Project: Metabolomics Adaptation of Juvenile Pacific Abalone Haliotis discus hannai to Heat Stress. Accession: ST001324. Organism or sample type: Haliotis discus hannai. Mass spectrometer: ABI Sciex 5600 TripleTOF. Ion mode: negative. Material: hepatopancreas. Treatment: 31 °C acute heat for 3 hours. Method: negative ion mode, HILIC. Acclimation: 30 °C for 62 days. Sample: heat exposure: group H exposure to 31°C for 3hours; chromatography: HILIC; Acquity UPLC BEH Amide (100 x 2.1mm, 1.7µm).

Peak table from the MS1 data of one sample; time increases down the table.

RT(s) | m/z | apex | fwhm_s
27 | 571.322 | 5.3e3 | 5
27 | 220.156 | 5.1e3 | 6
27 | 210.000 | 5.0e3 | 3
27 | 275.942 | 3.2e3 | 3
27 | 476.093 | 2.9e3 | 6
27 | 497.084 | 2.5e3 | 3
27 | 419.045 | 2.3e3 | 5
27 | 281.997 | 1.5e3 | 5
27 | 593.313 | 1.4e3 | 5
27 | 189.007 | 1.4e4 | 3
27 | 473.113 | 1.2e4 | 3
27 | 81.957 | 8.5e3 | 3
27 | 439.128 | 5.2e3 | 3
27 | 441.141 | 4.2e3 | 3
27 | 523.131 | 2.4e3 | 5
27 | 438.181 | 2.0e3 | 3
27 | 288.010 | 1.5e3 | 3
28 | 509.116 | 8.6e3 | 5
28 | 515.125 | 6.5e3 | 6
28 | 533.117 | 5.4e3 | 3
28 | 263.002 | 3.0e3 | 10
28 | 486.115 | 2.4e3 | 4
28 | 342.060 | 1.4e3 | 3
29 | 156.075 | 1.3e4 | 3
29 | 479.089 | 1.1e4 | 3
29 | 393.175 | 1.1e4 | 3
29 | 465.109 | 1.1e4 | 2
29 | 459.334 | 8.4e3 | 2
29 | 192.991 | 7.4e3 | 4
29 | 502.145 | 6.8e3 | 5
29 | 513.147 | 4.3e3 | 5
29 | 237.090 | 4.2e3 | 6
29 | 139.014 | 3.3e3 | 3
29 | 519.104 | 2.9e3 | 4
29 | 416.194 | 1.8e3 | 3
29 | 375.054 | 1.8e3 | 7
29 | 369.042 | 1.2e4 | 9
29 | 501.111 | 1.1e4 | 4
29 | 328.045 | 1.0e4 | 4
29 | 719.521 | 9.3e3 | 2
29 | 111.013 | 6.1e3 | 3
29 | 698.501 | 5.6e3 | 3
29 | 295.137 | 4.9e3 | 3
29 | 232.001 | 4.3e3 | 3
29 | 499.132 | 4.1e3 | 6
29 | 588.459 | 3.3e3 | 4
30 | 485.315 | 1.6e4 | 2
30 | 671.483 | 1.4e4 | 3
30 | 273.947 | 1.0e4 | 16
30 | 488.126 | 8.9e3 | 4
30 | 224.039 | 6.9e3 | 5
30 | 474.109 | 5.3e3 | 4
30 | 489.093 | 3.8e3 | 4
30 | 275.943 | 3.8e3 | 71
30 | 141.022 | 1.4e3 | 6
31 | 314.028 | 1.6e4 | 3
31 | 165.048 | 1.5e4 | 4
31 | 257.951 | 1.2e4 | 13
31 | 233.166 | 7.4e3 | 5
31 | 664.495 | 6.2e3 | 4
31 | 467.087 | 4.8e3 | 3
31 | 573.341 | 4.6e3 | 9
31 | 481.104 | 3.9e3 | 4
31 | 483.300 | 3.6e3 | 7
31 | 229.167 | 3.2e3 | 4
31 | 302.044 | 1.8e3 | 4
31 | 91.962 | 1.5e3 | 5
32 | 246.029 | 1.2e4 | 8
32 | 829.643 | 8.6e3 | 4
32 | 477.073 | 5.8e3 | 6
32 | 636.461 | 5.3e3 | 3
32 | 501.309 | 5.0e3 | 3
32 | 225.036 | 4.6e3 | 5
32 | 259.948 | 4.1e3 | 13
32 | 662.479 | 3.9e3 | 3
32 | 682.508 | 1.9e3 | 7
32 | 327.179 | 1.5e4 | 4
32 | 639.435 | 1.4e4 | 2
32 | 597.425 | 1.3e4 | 2
32 | 259.131 | 1.1e4 | 4
32 | 756.580 | 1.1e4 | 3
32 | 689.438 | 1.1e4 | 4
32 | 247.032 | 8.8e3 | 6
32 | 613.421 | 6.8e3 | 6
32 | 228.007 | 6.3e3 | 12
32 | 607.286 | 5.4e3 | 2
32 | 545.246 | 5.1e3 | 3
32 | 561.241 | 4.8e3 | 10
32 | 181.096 | 4.0e3 | 8
32 | 529.248 | 3.9e3 | 6
32 | 491.086 | 3.6e3 | 5
32 | 453.068 | 2.0e3 | 3
33 | 209.999 | 1.4e4 | 2
33 | 487.273 | 1.4e4 | 4
33 | 207.021 | 8.4e3 | 4
33 | 370.193 | 6.7e3 | 7
33 | 585.241 | 5.0e3 | 6
33 | 728.553 | 3.9e3 | 3
33 | 621.266 | 2.8e3 | 6
33 | 517.306 | 2.4e3 | 5
33 | 395.263 | 2.2e3 | 3
33 | 517.141 | 2.0e3 | 7
33 | 776.550 | 2.0e3 | 3
33 | 553.248 | 1.8e3 | 5
33 | 605.271 | 1.7e3 | 6
34 | 296.961 | 1.3e4 | 3
34 | 151.083 | 1.2e4 | 2
34 | 63.995 | 1.2e4 | 4
34 | 248.145 | 1.1e4 | 2
34 | 433.091 | 1.0e4 | 4
34 | 750.532 | 9.3e3 | 4
34 | 263.145 | 7.0e3 | 4
34 | 423.273 | 6.8e3 | 6
34 | 62.988 | 6.5e3 | 4
34 | 397.258 | 5.1e3 | 6
34 | 748.518 | 4.4e3 | 3
34 | 300.965 | 3.6e3 | 3
34 | 475.329 | 3.5e3 | 4
35 | 289.195 | 1.3e4 | 3
35 | 241.228 | 1.1e4 | 5
35 | 579.254 | 1.0e4 | 6
35 | 271.184 | 9.7e3 | 3
35 | 514.349 | 8.6e3 | 4
35 | 710.431 | 3.2e3 | 3
35 | 551.255 | 3.0e3 | 3
35 | 595.249 | 2.1e3 | 6
35 | 269.225 | 1.4e4 | 3
35 | 195.110 | 9.6e3 | 5
35 | 678.474 | 7.6e3 | 6
35 | 366.256 | 5.3e3 | 4
35 | 396.240 | 4.4e3 | 2
35 | 704.491 | 3.8e3 | 5
35 | 472.206 | 3.7e3 | 3
35 | 237.124 | 3.4e3 | 3
35 | 295.123 | 3.2e3 | 3
35 | 433.292 | 3.0e3 | 4
35 | 535.259 | 1.9e3 | 4
35 | 652.457 | 1.7e3 | 4
36 | 138.026 | 1.2e4 | 3
36 | 309.037 | 1.1e4 | 3
36 | 295.242 | 1.1e4 | 2
36 | 244.076 | 1.1e4 | 4
36 | 474.244 | 1.0e4 | 2
36 | 180.042 | 1.0e4 | 2
36 | 245.020 | 6.2e3 | 4
36 | 623.282 | 6.1e3 | 5
36 | 680.489 | 4.1e3 | 6
36 | 118.923 | 3.2e3 | 4
36 | 131.056 | 3.1e3 | 3
36 | 562.244 | 3.1e3 | 8
36 | 138.977 | 2.0e3 | 6
36 | 491.048 | 2.0e3 | 3
37 | 137.031 | 1.3e4 | 3
37 | 601.250 | 9.4e3 | 3
37 | 611.407 | 7.1e3 | 4
37 | 489.108 | 5.8e3 | 3
37 | 345.224 | 5.5e3 | 4
37 | 696.483 | 5.4e3 | 4
37 | 845.638 | 4.8e3 | 4
37 | 135.050 | 3.8e3 | 7
37 | 493.319 | 2.5e3 | 6
37 | 197.091 | 1.9e3 | 4
37 | 373.219 | 1.3e4 | 4
37 | 94.984 | 1.1e4 | 4
37 | 597.424 | 1.0e4 | 4
37 | 676.461 | 9.4e3 | 3
37 | 153.099 | 7.5e3 | 2
37 | 603.249 | 7.5e3 | 3
37 | 225.171 | 7.2e3 | 3
37 | 727.434 | 6.4e3 | 3
37 | 486.109 | 6.3e3 | 3
37 | 629.412 | 5.9e3 | 2
37 | 751.480 | 5.2e3 | 3
37 | 225.020 | 5.0e3 | 4
37 | 201.044 | 4.9e3 | 4
37 | 614.425 | 3.4e3 | 6
37 | 101.064 | 3.0e3 | 4
37 | 89.969 | 2.9e3 | 17
37 | 113.947 | 2.7e3 | 12
37 | 690.443 | 2.1e3 | 3
37 | 373.063 | 2.0e3 | 4
38 | 511.975 | 1.6e4 | 2
38 | 200.021 | 1.6e4 | 2
38 | 631.432 | 1.5e4 | 2
38 | 494.255 | 8.0e3 | 4
38 | 691.456 | 5.5e3 | 4
39 | 575.354 | 1.5e4 | 5
39 | 508.227 | 7.3e3 | 3
40 | 320.204 | 1.4e4 | 2
40 | 213.123 | 1.4e4 | 4
40 | 772.558 | 3.1e3 | 3
40 | 228.055 | 1.5e4 | 3
40 | 744.525 | 6.2e3 | 3
40 | 119.616 | 2.2e3 | 10
41 | 371.207 | 1.6e4 | 3
41 | 422.221 | 1.3e4 | 4
41 | 426.249 | 1.3e4 | 5
41 | 424.234 | 1.0e4 | 4
41 | 376.090 | 6.9e3 | 4
41 | 354.156 | 5.8e3 | 3
